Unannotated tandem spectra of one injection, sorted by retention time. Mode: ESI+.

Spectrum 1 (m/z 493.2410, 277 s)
95.0818 6
135.1164 10
164.1137 6
188.0329 8
275.1970 6
322.1544 6
346.6621 6
396.7276 8
457.2904 8
461.2884 8
491.2631 12
491.2835 9
491.2965 13
493.2383 100

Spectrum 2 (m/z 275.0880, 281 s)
117.0047 8
137.1322 7
159.1245 9
163.1142 9
163.9176 10
183.1093 8
189.0840 8
219.1762 14
226.0968 8
240.1870 8
250.0852 8
259.1780 9
268.1484 8
275.0875 100

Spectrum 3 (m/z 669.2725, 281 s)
117.0735 10
124.0652 10
147.0794 9
161.0968 10
189.1059 10
227.1393 12
246.0645 10
259.1651 11
343.1744 11
347.1823 11
348.1963 14
355.1933 10
369.1632 14
669.2694 100

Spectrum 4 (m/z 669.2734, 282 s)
141.0691 6
154.0791 6
169.1023 8
261.1057 7
295.1607 8
309.1447 6
316.2722 6
353.1946 6
423.2328 7
429.1884 7
439.2763 7
549.2302 7
667.3591 10
669.2704 100

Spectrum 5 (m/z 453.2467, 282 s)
119.0854 8
143.1072 12
202.0836 10
209.1140 10
227.1257 10
245.1423 15
249.1398 10
288.1562 9
360.2259 9
433.2923 10
436.2065 9
437.2855 13
451.2621 14
453.2462 100

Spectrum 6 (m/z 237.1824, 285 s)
105.0319 36
105.0676 14
106.0361 7
107.0845 10
132.0397 8
145.0999 11
151.1129 11
152.1110 7
163.0733 100
164.0760 20
177.0716 8
207.0741 8
216.0877 8
227.1113 9

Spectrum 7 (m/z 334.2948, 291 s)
105.0310 52
106.0318 15
149.0586 100
150.0621 21
189.0813 10
191.0961 10
223.0909 16
239.1314 13
299.2111 12
316.2844 14
332.1512 14
332.3156 35
332.3940 10
334.2903 17

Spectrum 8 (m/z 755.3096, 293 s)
119.0848 12
169.0996 7
195.1193 13
203.0994 7
211.1478 7
219.1349 8
253.1568 6
314.1985 8
337.0970 8
365.1397 13
615.2803 8
753.3761 6
753.5005 6
755.3071 100

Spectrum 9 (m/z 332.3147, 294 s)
105.0311 24
127.1108 4
149.0583 100
150.0618 8
155.1048 5
192.0838 5
201.0786 5
231.1077 5
233.2359 5
262.2525 5
279.2286 9
294.2762 7
330.2911 7
332.3110 11

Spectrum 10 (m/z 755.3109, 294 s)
91.0568 8
105.0666 8
129.0654 9
131.0822 8
141.0705 8
157.0996 9
165.0675 7
166.0780 8
195.1180 15
253.1619 11
365.1376 12
658.6752 7
671.0245 6
755.3069 100

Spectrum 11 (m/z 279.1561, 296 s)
91.0531 7
121.1004 8
137.1299 7
145.0977 12
148.1188 9
149.0207 8
153.0886 8
163.0735 15
173.1311 7
227.0187 8
260.2059 9
261.1249 7
277.1724 15
279.1556 100

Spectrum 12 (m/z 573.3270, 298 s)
123.0767 24
125.0954 17
227.1244 14
261.1091 33
337.1041 100
338.1064 16
365.1356 32
369.2271 30
385.2180 18
387.2376 14
413.2194 20
419.2299 14
555.3159 52
557.3228 15

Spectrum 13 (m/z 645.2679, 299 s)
213.1106 14
294.2788 13
297.1692 14
303.1138 44
365.1338 100
366.1389 21
383.2105 14
389.1924 14
391.2386 17
404.1636 18
415.2313 14
453.2451 16
609.3248 19
643.4009 13

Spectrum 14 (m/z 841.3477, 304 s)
129.0674 7
143.0811 8
145.1025 9
167.0855 7
183.1163 7
199.1113 6
203.1093 7
217.1025 8
221.1277 7
349.8607 6
421.2040 14
541.2437 8
839.4245 9
841.3423 100

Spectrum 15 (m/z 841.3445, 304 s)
119.0856 5
131.0858 7
167.0825 6
176.0943 4
193.0964 6
237.1606 4
279.1707 6
541.2423 8
557.2817 5
700.3294 7
839.3527 4
839.4461 5
839.4836 4
841.3467 100

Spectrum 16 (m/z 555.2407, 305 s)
105.0718 11
109.1000 11
115.0517 10
117.0675 24
131.0854 21
227.1719 11
229.1427 11
245.1389 11
365.2331 10
495.2221 12
535.3143 10
537.3425 11
553.3064 13
555.2384 100

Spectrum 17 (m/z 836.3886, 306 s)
139.0738 48
157.0946 55
169.0998 49
193.0983 49
221.1294 65
245.0708 61
279.1741 51
399.2093 48
459.2466 44
639.2938 86
699.3209 100
700.3275 40
833.5375 44
836.3920 69

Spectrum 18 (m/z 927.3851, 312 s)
105.0667 16
135.0807 15
145.0989 14
177.0533 14
233.1283 17
366.2127 13
431.2340 12
507.2305 13
511.3306 13
687.3024 12
923.0114 48
923.4308 12
924.0196 33
927.3806 100

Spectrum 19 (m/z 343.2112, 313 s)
105.0324 33
106.0339 4
125.0930 5
163.0728 100
164.0743 17
245.1019 4
257.1161 4
270.2003 4
293.2069 4
296.3096 4
308.2953 9
309.3018 4
325.1971 8
341.2674 5

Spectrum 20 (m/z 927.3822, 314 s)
117.0697 11
131.0813 11
209.1316 11
247.1419 12
296.1761 9
306.1997 12
344.3198 10
447.2068 12
507.2293 12
687.2934 9
923.0131 43
924.0206 26
925.3625 10
927.3821 100

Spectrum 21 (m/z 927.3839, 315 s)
123.0787 8
157.0968 10
173.0942 7
209.1268 8
247.1480 11
305.1856 7
447.2181 15
508.2404 9
565.9675 12
567.2560 12
923.0117 27
924.0082 11
925.4356 10
927.3807 100

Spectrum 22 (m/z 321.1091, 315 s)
103.0113 3
111.1142 3
169.0868 3
172.0807 3
177.0743 3
201.0251 3
203.1731 4
221.2266 2
229.1172 3
234.1127 3
249.1115 2
257.1679 3
319.1843 2
321.1086 100

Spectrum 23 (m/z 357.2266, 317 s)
105.0318 19
125.0942 9
157.0795 13
162.0596 7
163.0729 100
164.0747 8
173.1359 7
179.0625 8
213.1022 7
246.0862 8
315.1980 8
355.1345 8
355.2839 9
357.2269 12

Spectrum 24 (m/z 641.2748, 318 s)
97.1054 8
109.0625 9
130.0800 9
145.0984 13
163.1107 16
233.0552 9
282.2769 11
293.2134 9
299.1119 8
300.2856 10
323.2043 9
639.3359 14
639.3636 15
641.2764 100

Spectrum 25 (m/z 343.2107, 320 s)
91.0535 5
105.0306 51
137.1323 4
149.0606 5
155.1084 6
163.0742 100
164.0774 16
165.0854 4
171.0986 12
189.1150 5
227.1275 6
235.1269 4
289.1810 8
325.1984 9

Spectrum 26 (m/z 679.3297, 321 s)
144.8798 2
209.0329 2
337.1036 65
338.1060 10
359.2267 3
362.6640 2
365.1338 100
365.2274 4
366.1373 24
366.2165 3
367.1432 6
367.1741 3
677.3736 2
679.3344 3

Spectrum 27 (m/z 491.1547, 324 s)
105.0326 19
149.0597 13
150.0609 3
197.0118 3
267.0533 7
285.0617 4
334.0946 100
335.0969 14
336.0899 4
345.0647 4
371.0765 8
372.0786 3
475.1039 15
476.1105 3

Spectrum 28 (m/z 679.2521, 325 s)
149.0590 3
150.0680 3
171.1197 3
337.1021 57
338.1049 11
365.1330 100
365.1882 3
366.1371 26
367.1366 5
385.7365 3
480.2463 3
637.2636 3
676.8933 3
677.3841 3

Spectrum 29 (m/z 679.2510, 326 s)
118.0717 3
274.2315 3
279.1525 4
337.1024 78
338.1058 12
339.1139 3
363.2054 4
365.0796 5
365.1343 100
366.1369 42
367.1436 5
375.2042 3
659.4565 4
676.4010 4

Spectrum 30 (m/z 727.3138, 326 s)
133.0996 5
137.0973 6
155.0889 5
171.1138 6
285.1854 6
337.1084 18
365.1306 6
368.1783 7
411.2346 18
412.2319 7
415.2058 5
709.4420 5
725.3541 6
727.3143 100

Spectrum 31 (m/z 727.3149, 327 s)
105.0709 7
117.0674 7
129.0679 8
133.0996 6
156.0919 6
157.0997 6
165.0816 6
183.1135 6
337.1051 5
338.1001 5
367.1851 5
411.2389 7
605.3370 5
727.3129 100

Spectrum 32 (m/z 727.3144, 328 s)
105.0661 15
107.0475 7
209.0500 7
225.1661 10
279.1224 7
285.1816 10
337.1027 19
338.0993 8
411.2267 8
434.0776 8
647.3292 8
725.3111 9
725.4310 9
727.3126 100

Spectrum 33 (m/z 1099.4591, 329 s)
207.1127 11
221.1306 20
244.1192 11
263.1388 14
299.1750 12
357.2121 11
417.2422 15
739.3288 22
799.3444 11
859.3715 12
861.3727 11
920.3888 13
1095.5088 16
1099.4513 100

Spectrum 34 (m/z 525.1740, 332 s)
150.0643 6
155.1074 7
183.1397 5
193.1573 6
237.0850 5
239.1391 5
311.1228 5
391.1008 5
453.3346 5
469.3340 5
471.3280 6
491.3636 5
523.3130 5
525.1714 100

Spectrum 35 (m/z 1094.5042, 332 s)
95.0825 27
129.0673 32
147.0837 24
167.0830 27
206.1026 31
207.1097 27
221.1341 41
223.1421 31
243.1076 30
299.1780 36
439.2346 28
859.3519 24
1017.4453 26
1094.4967 100

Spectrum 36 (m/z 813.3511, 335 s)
121.0994 6
135.0772 6
143.0820 7
171.1143 7
172.1198 5
181.1004 6
195.1151 8
203.1052 7
251.1767 12
311.1982 10
514.2598 5
662.1498 5
810.4010 5
813.3522 100

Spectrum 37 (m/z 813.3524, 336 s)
131.0859 12
133.1006 6
135.0772 8
137.0949 9
169.1018 6
171.1134 7
209.1331 6
227.1244 7
246.0583 6
251.1769 13
311.1992 6
732.3395 7
811.3971 8
813.3497 100

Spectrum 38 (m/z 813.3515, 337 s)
91.0550 15
117.0667 10
156.0937 14
157.0996 11
195.1150 12
208.1227 10
251.1731 10
311.1973 8
418.6888 9
453.2305 10
670.6031 10
795.4518 10
810.4250 11
813.3522 100

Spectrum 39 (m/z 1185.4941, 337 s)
219.1191 7
384.2396 12
503.2668 7
825.3654 7
885.3878 9
945.3997 11
947.4271 7
1005.4249 24
1006.4254 10
1065.4479 13
1066.4521 9
1125.4663 11
1181.5522 7
1185.4940 100

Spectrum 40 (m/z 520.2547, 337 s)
99.0409 20
105.0314 40
117.0894 25
149.0218 16
163.0753 100
164.0815 15
184.0719 27
207.0681 25
221.1166 26
340.9191 12
369.1320 37
487.3440 15
503.3171 14
517.3176 15

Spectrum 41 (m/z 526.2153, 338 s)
95.0826 13
106.0728 13
118.0891 14
181.0545 11
191.1456 13
280.1501 13
319.2191 18
341.2350 12
358.1914 13
372.6940 12
473.3609 14
523.3157 16
524.3732 15
526.2093 100

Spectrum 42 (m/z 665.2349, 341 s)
135.0772 10
147.1091 9
149.0275 9
157.0951 9
159.0755 9
206.1255 9
337.1028 51
338.1044 16
351.1169 100
352.1229 21
365.1335 38
505.3039 13
663.3299 12
663.3842 11

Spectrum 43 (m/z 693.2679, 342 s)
107.0853 9
145.0991 6
215.1403 6
349.2471 6
351.1182 61
351.2153 8
352.1198 26
361.1887 7
365.1332 100
366.1367 40
516.2176 7
628.7253 6
639.4075 9
691.3992 9

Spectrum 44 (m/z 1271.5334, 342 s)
205.0963 13
649.3303 15
852.3660 14
911.3932 14
973.4310 14
1031.4474 25
1091.4697 19
1151.4850 32
1152.4844 29
1153.4871 14
1211.5099 33
1212.5082 23
1267.5472 17
1271.5306 100

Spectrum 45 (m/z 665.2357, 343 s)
227.1241 13
253.0779 8
337.1020 100
338.1063 21
351.1186 98
352.1232 35
353.1137 12
365.1342 13
443.5076 10
461.2758 9
647.4221 8
662.3513 9
663.3246 14
663.3652 10

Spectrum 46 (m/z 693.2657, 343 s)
91.0595 13
107.0846 11
153.0665 11
223.0639 11
351.1203 75
353.1176 13
365.1320 100
366.1388 32
421.0393 11
503.3361 13
641.4290 12
690.3610 16
691.3627 12
691.4092 13

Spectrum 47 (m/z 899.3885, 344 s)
117.0702 10
169.1011 9
187.1073 6
193.0986 8
197.1322 6
209.1334 10
277.1927 8
337.2081 7
419.2121 8
479.2404 7
818.3729 8
896.4333 11
897.3657 7
899.3875 100

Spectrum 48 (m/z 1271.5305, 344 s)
117.0682 15
351.2183 16
911.3914 16
971.4114 15
1031.4572 16
1091.4678 18
1151.4741 36
1152.4962 21
1153.4905 15
1211.5164 27
1212.5154 25
1267.5952 16
1268.5667 18
1271.5328 100

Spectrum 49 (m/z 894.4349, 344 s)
129.0676 65
171.1107 32
181.1009 37
193.1006 31
197.1331 30
277.1956 60
457.2598 39
547.3450 30
778.8322 34
817.3853 100
818.3864 61
819.4011 37
850.3510 39
894.4292 96

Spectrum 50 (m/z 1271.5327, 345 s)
791.3577 12
852.3710 12
971.4183 16
1031.4504 16
1032.4479 21
1033.4398 12
1091.4690 31
1092.4667 18
1093.4966 14
1151.4866 38
1152.4879 26
1211.4949 37
1268.5862 21
1271.5258 100

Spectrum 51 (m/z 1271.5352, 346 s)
649.3455 10
852.3835 15
911.4075 10
971.4231 15
1031.4464 19
1091.4729 10
1092.4586 16
1151.4894 16
1152.4984 18
1211.5096 11
1212.5138 11
1267.5784 16
1268.5740 10
1271.5275 100

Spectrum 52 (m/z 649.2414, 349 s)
150.1827 5
219.0145 4
330.1687 4
337.1025 100
338.1075 10
339.1072 5
365.1328 46
366.1457 14
428.2131 4
491.3904 4
611.3326 4
647.2626 6
647.3511 4
647.4116 6

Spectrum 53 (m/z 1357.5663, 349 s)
675.3469 8
998.4514 6
1057.4742 7
1177.4985 13
1178.4958 6
1237.5280 17
1238.5175 10
1297.5464 24
1298.5448 9
1299.5432 9
1353.6136 8
1354.6130 6
1355.6296 7
1357.5630 100

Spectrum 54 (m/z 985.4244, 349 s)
94.0709 11
105.0711 11
107.0872 11
157.0992 11
179.0842 17
201.1268 11
247.1463 13
406.0284 13
423.2371 11
565.2848 18
904.4235 13
943.9972 12
983.4141 13
985.4218 100

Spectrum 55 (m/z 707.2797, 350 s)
126.1042 8
156.1169 7
203.1070 8
211.1481 8
365.1337 100
366.1388 40
395.2798 7
428.2171 8
439.2724 7
440.2522 11
481.2683 9
487.7228 8
705.3306 10
705.4221 11

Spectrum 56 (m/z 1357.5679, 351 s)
299.1810 11
675.3301 12
1057.4606 16
1117.4857 12
1118.4733 12
1177.5110 30
1237.5186 18
1238.5219 25
1238.6000 13
1297.5465 44
1298.5541 40
1299.5460 16
1354.6272 12
1357.5671 100

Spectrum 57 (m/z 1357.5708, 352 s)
1058.4746 9
1117.4775 9
1118.4821 9
1119.4948 8
1177.5016 15
1237.5287 16
1238.5378 9
1239.5266 8
1240.5370 8
1297.5485 38
1298.5530 11
1299.5348 11
1355.5839 12
1357.5660 100

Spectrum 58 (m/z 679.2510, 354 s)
125.0967 2
317.1776 5
335.1873 10
337.1032 100
337.1508 4
337.2000 4
338.1052 24
339.1082 6
353.1918 3
365.1338 59
366.1367 18
676.2960 3
677.3346 8
677.4358 3

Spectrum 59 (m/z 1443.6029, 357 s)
289.1494 10
325.1852 10
704.3910 11
1263.5266 13
1263.5813 27
1264.5569 13
1323.5608 17
1324.5601 23
1383.5870 44
1384.5873 32
1385.6023 15
1439.6519 39
1440.6633 16
1443.5968 100

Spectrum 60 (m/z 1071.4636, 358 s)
95.0845 8
167.0857 12
389.2455 8
449.2697 9
711.3334 9
712.3409 11
831.3853 11
891.3957 12
951.4297 8
990.4608 7
1067.5073 13
1068.5045 11
1069.5049 11
1071.4645 100

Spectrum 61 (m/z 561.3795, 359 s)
121.0653 17
133.0849 15
191.1009 10
327.7239 10
407.2014 12
410.1773 11
525.2990 10
527.3535 11
552.8668 10
553.3694 18
558.3969 17
559.3281 15
559.3773 18
561.3766 100

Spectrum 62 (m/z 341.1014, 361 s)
105.0316 47
105.0575 4
149.0574 4
149.0883 4
163.0736 100
163.1107 4
164.0799 14
271.1489 4
289.2103 5
298.6792 4
305.2384 4
321.2454 4
338.1642 4
339.1066 5

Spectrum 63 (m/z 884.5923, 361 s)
105.0677 9
195.1160 10
233.1911 21
268.1324 10
308.1192 12
351.2023 10
352.8831 10
430.2397 12
559.2469 9
673.4586 11
710.4141 10
714.3303 10
867.5557 11
884.5886 100

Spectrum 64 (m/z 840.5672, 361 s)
163.1131 7
184.1048 5
213.0389 8
233.1912 8
235.1148 6
271.1667 8
343.6705 6
441.2683 6
502.3008 7
616.4480 5
809.4837 6
823.5342 9
824.5494 6
840.5646 100

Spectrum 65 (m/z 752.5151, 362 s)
233.1901 9
236.1494 8
327.2142 6
334.1871 7
362.1175 6
365.1356 10
501.2452 6
544.7480 7
566.3309 6
578.2593 6
735.4809 17
736.4157 9
749.4039 9
752.5135 100

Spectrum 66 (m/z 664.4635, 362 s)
121.0631 12
163.0740 19
173.0158 8
189.1279 11
365.1353 72
366.1385 14
367.1377 10
492.7398 8
493.2516 10
494.2503 9
496.2634 8
647.4370 12
648.4335 22
664.4622 100

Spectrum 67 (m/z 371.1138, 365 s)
105.0323 100
150.9810 10
163.0740 93
164.0774 15
164.9910 7
235.0079 7
253.0133 8
295.0484 10
309.0974 14
310.0925 6
353.2639 16
368.1426 12
369.1121 13
371.1124 65

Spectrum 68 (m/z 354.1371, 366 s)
91.0492 9
105.0324 53
132.0877 10
145.0665 9
163.0754 33
177.0902 9
199.0396 10
223.1291 9
264.0975 9
293.1166 11
297.1965 9
331.2951 15
337.2464 10
354.1369 100

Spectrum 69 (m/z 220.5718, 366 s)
105.0320 94
106.0383 13
148.9862 8
160.9875 22
163.0740 57
178.9999 35
197.0096 30
200.0650 11
209.0625 100
210.0651 19
211.0584 7
215.0202 18
218.0695 30
219.0665 7

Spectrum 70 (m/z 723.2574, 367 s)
97.1075 1
163.0699 1
191.1263 1
195.1158 1
295.2256 2
340.6804 1
343.1545 1
381.1093 100
382.1114 26
383.1084 15
384.1121 3
399.2424 1
546.8054 1
552.2770 1

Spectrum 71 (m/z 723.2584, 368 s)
93.0693 2
207.1428 2
366.1454 2
381.1090 100
381.2631 2
382.1119 28
382.2342 2
383.1088 23
450.2952 2
477.7270 2
507.7333 2
611.7275 2
705.3882 3
721.4166 3

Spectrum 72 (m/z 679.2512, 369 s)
105.0350 1
141.0896 1
243.0941 1
319.1895 2
337.1035 39
337.2025 3
338.1051 10
339.1066 2
365.1335 100
366.1371 27
367.1370 6
367.2037 1
501.7610 2
677.4136 2

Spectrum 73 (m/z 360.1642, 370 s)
105.0319 31
106.0346 3
163.0744 100
164.0766 11

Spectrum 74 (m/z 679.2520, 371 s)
319.1930 3
337.1027 47
337.2011 4
338.1060 11
338.2095 2
339.1063 5
355.1684 2
365.1339 100
366.1386 25
367.1383 4
507.2227 2
535.3179 2
675.3543 3
677.4252 3

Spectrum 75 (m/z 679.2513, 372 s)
145.0689 5
211.1393 3
319.1937 6
337.1035 48
337.2028 4
338.1071 15
338.2068 5
339.1084 5
365.1352 100
366.1378 31
367.1438 8
512.2952 3
676.4106 3
677.4082 3

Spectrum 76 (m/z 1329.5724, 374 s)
173.1326 11
209.1328 10
588.3475 15
1090.5009 12
1149.5061 12
1151.5258 11
1209.5236 31
1210.5416 21
1212.5254 12
1269.5405 23
1270.5408 19
1325.6140 11
1327.5990 10
1329.5831 100

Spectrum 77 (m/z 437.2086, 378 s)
160.9908 7
222.9897 8
235.0661 8
240.9937 10
253.0750 11
261.0384 11
279.0504 13
283.0806 7
297.0615 21
307.1378 13
335.1179 12
353.1293 10
409.1843 8
437.2071 100

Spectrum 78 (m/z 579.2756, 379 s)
125.0993 4
149.0218 4
227.1291 5
301.1394 100
302.1404 31
303.1465 7
319.1567 4
337.1007 5
371.2388 8
372.2460 4
397.2214 5
415.2267 7
541.3345 4
542.3364 5

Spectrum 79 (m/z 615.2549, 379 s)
143.0834 8
319.2224 52
333.0974 8
337.1046 100
338.1051 13
371.2451 14
426.2976 12
580.3572 10
582.4210 8
595.4312 8
597.3657 11
612.4558 16
613.4063 12
613.4770 8

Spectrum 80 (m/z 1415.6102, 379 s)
121.0990 14
301.1917 14
433.2704 16
571.3485 16
595.3071 14
1116.4851 16
1175.5203 16
1295.5714 24
1296.5632 22
1355.5781 32
1356.5769 25
1357.5742 16
1413.5834 16
1415.6047 100

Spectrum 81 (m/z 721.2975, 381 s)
157.1021 7
177.1194 7
187.0882 6
214.1196 7
365.1324 69
366.1358 20
367.1280 9
379.1498 100
380.1545 30
381.1157 10
392.3325 6
484.1977 8
705.4725 7
718.4700 7

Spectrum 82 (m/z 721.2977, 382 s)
109.0626 7
124.1184 7
143.0859 7
332.1441 7
365.1356 100
366.1364 32
379.1503 90
380.1544 36
383.4327 8
423.8755 7
432.3165 7
461.2974 8
719.4106 13
719.4589 10

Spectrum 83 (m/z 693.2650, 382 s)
147.1116 9
177.1142 10
230.1449 10
259.1118 10
337.1016 39
338.1106 14
365.1347 14
379.1499 100
380.1528 43
381.1076 11
381.1597 10
469.3731 10
691.4045 14
691.4865 12

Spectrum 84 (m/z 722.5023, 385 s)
133.0836 7
135.1142 8
161.0893 7
184.0701 18
265.1565 7
365.1348 45
366.1417 13
379.1511 100
380.1520 30
518.5604 7
678.3998 8
705.4703 19
719.4268 11
722.5014 82

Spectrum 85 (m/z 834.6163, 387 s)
117.0912 8
142.0792 7
171.0807 8
227.1265 8
265.1973 6
272.0826 7
310.0274 7
417.2231 9
497.8679 6
638.2178 7
800.8325 6
831.5287 7
832.5994 22
834.6104 100

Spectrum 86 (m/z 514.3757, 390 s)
133.0857 15
227.1225 10
245.1362 10
406.2470 10
481.3059 11
497.3473 23
505.8599 64
506.3652 38
506.8676 11
508.3402 26
508.8383 11
509.3441 11
512.3261 12
514.3750 100

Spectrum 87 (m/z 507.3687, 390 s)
133.0846 24
265.1602 11
339.2911 13
406.2404 11
414.7622 29
415.2625 14
497.3595 11
498.8537 35
499.3558 14
499.8591 14
501.3327 34
501.8333 14
505.8600 55
507.3653 100

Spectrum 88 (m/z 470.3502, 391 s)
133.0869 15
177.1102 21
228.2425 11
362.2228 18
370.7369 27
373.2038 17
461.8339 100
462.3362 50
462.8298 14
464.3100 45
464.8149 22
468.2982 27
468.7975 29
470.3517 86

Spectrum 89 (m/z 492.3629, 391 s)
177.1129 13
254.1404 10
342.7654 10
392.7416 21
395.2268 17
399.2741 10
483.8485 66
484.3513 48
486.3275 24
486.8216 17
489.3606 13
490.3088 20
490.3625 10
492.3629 100

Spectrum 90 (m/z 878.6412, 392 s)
97.1016 2
133.0846 3
222.1536 2
254.1006 2
273.1528 2
281.2292 2
398.2300 2
461.0154 2
487.3614 2
590.9061 2
861.6140 9
862.6263 3
875.5049 3
878.6429 100

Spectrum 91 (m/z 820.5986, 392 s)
133.0848 3
177.1099 3
183.2080 3
221.1384 4
257.2440 3
371.2213 4
397.2365 3
441.2562 4
627.4598 3
803.5699 14
804.5767 6
817.5885 7
818.5873 7
820.5984 100

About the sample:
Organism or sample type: Homo sapiens
Instrument: maXis
Study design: Skin swabs from two human subjects were collected over a grid of body sites and time points to map molecules across the skin surface. Beauty products, chemical standards, cosmetic ingredients, human cells and microbe extracts were run as references for molecular networking.
Preparation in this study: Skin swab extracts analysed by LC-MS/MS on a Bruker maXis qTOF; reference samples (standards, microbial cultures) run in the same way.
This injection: material: skin swab
Data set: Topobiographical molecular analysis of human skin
